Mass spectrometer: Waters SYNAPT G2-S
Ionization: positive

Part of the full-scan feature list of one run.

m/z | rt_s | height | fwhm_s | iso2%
460.476 | 1190 | 5.6e2 | 13 | -
140.002 | 1195 | 2.3e3 | 165 | -
614.180 | 1199 | 5.2e2 | 35 | -
530.526 | 1199 | 5.2e2 | 15 | -
780.144 | 1200 | 1.1e3 | 6 | -
143.038 | 1200 | 8.4e2 | 36 | -
802.243 | 1201 | 7.8e2 | 24 | -
785.231 | 1206 | 5.4e2 | 13 | -
423.201 | 1208 | 5.1e2 | 10 | -
159.007 | 1211 | 1.1e3 | 106 | -
341.019 | 1220 | 5.1e2 | 11 | -
230.248 | 1221 | 6.4e2 | 76 | -
247.031 | 1233 | 5.2e2 | 5 | -
341.017 | 1235 | 7.2e2 | 10 | -
801.250 | 1236 | 9.5e2 | 17 | -
124.087 | 1236 | 6.4e2 | 10 | -
170.129 | 1241 | 5.3e2 | 7 | -
102.968 | 1243 | 5.6e2 | 19 | -
171.149 | 1243 | 5.0e2 | 15 | -
472.448 | 1247 | 5.7e2 | 10 | -
836.227 | 1251 | 6.2e2 | 7 | -
762.217 | 1254 | 1.0e3 | 94 | -
707.129 | 1255 | 1.1e3 | 39 | -
144.032 | 1260 | 7.8e2 | 45 | -
786.227 | 1260 | 5.1e2 | 11 | -
528.512 | 1265 | 5.6e2 | 35 | -
460.477 | 1267 | 5.2e2 | 36 | -
570.595 | 1270 | 5.7e2 | 20 | -
366.407 | 1272 | 6.2e2 | 12 | -
780.149 | 1273 | 1.1e3 | 98 | -
614.179 | 1280 | 5.1e2 | 9 | -
801.236 | 1281 | 9.0e2 | 11 | -
530.526 | 1284 | 6.8e2 | 26 | -
194.154 | 1284 | 6.1e2 | 14 | -
836.235 | 1285 | 8.5e2 | 139 | -
782.147 | 1287 | 6.6e2 | 59 | -
800.255 | 1292 | 9.2e2 | 7 | -
779.155 | 1297 | 1.1e3 | 6 | -
230.249 | 1303 | 5.1e2 | 8 | -
488.509 | 1310 | 5.2e2 | 16 | -
402.408 | 1315 | 6.0e2 | 21 | -
688.202 | 1316 | 8.4e2 | 21 | -
836.240 | 1318 | 5.9e2 | 21 | -
279.093 | 1319 | 8.6e2 | 36 | -
781.146 | 1333 | 1.1e3 | 7 | -
439.171 | 1341 | 8.9e2 | 45 | -
530.529 | 1342 | 5.8e2 | 31 | -
538.165 | 1344 | 6.4e2 | 17 | -
780.149 | 1345 | 1.2e3 | 83 | -
570.596 | 1347 | 6.2e2 | 16 | -
762.216 | 1351 | 1.0e3 | 51 | -
176.875 | 1351 | 5.3e2 | 20 | -
281.089 | 1353 | 9.2e2 | 51 | -
688.196 | 1354 | 8.1e2 | 16 | -
688.202 | 1360 | 7.6e2 | 11 | -
836.226 | 1364 | 5.1e2 | 4 | -
762.217 | 1365 | 9.2e2 | 19 | -
142.034 | 1388 | 8.2e2 | 16 | -
836.242 | 1400 | 6.8e2 | 10 | -
570.596 | 1401 | 5.5e2 | 33 | -
439.171 | 1404 | 9.0e2 | 104 | -
530.527 | 1409 | 5.3e2 | 30 | -
256.964 | 1414 | 6.5e2 | 24 | -
802.244 | 1415 | 7.3e2 | 7 | -
782.149 | 1415 | 5.8e2 | 22 | -
706.135 | 1429 | 8.0e2 | 8 | -
423.197 | 1448 | 6.7e2 | 53 | -
783.144 | 1459 | 5.0e2 | 4 | -
538.162 | 1470 | 5.8e2 | 33 | -
439.175 | 1475 | 5.0e2 | 10 | -
782.147 | 1479 | 5.9e2 | 35 | -
551.631 | 1483 | 9.6e2 | 20 | -
706.135 | 1485 | 6.0e2 | 13 | -
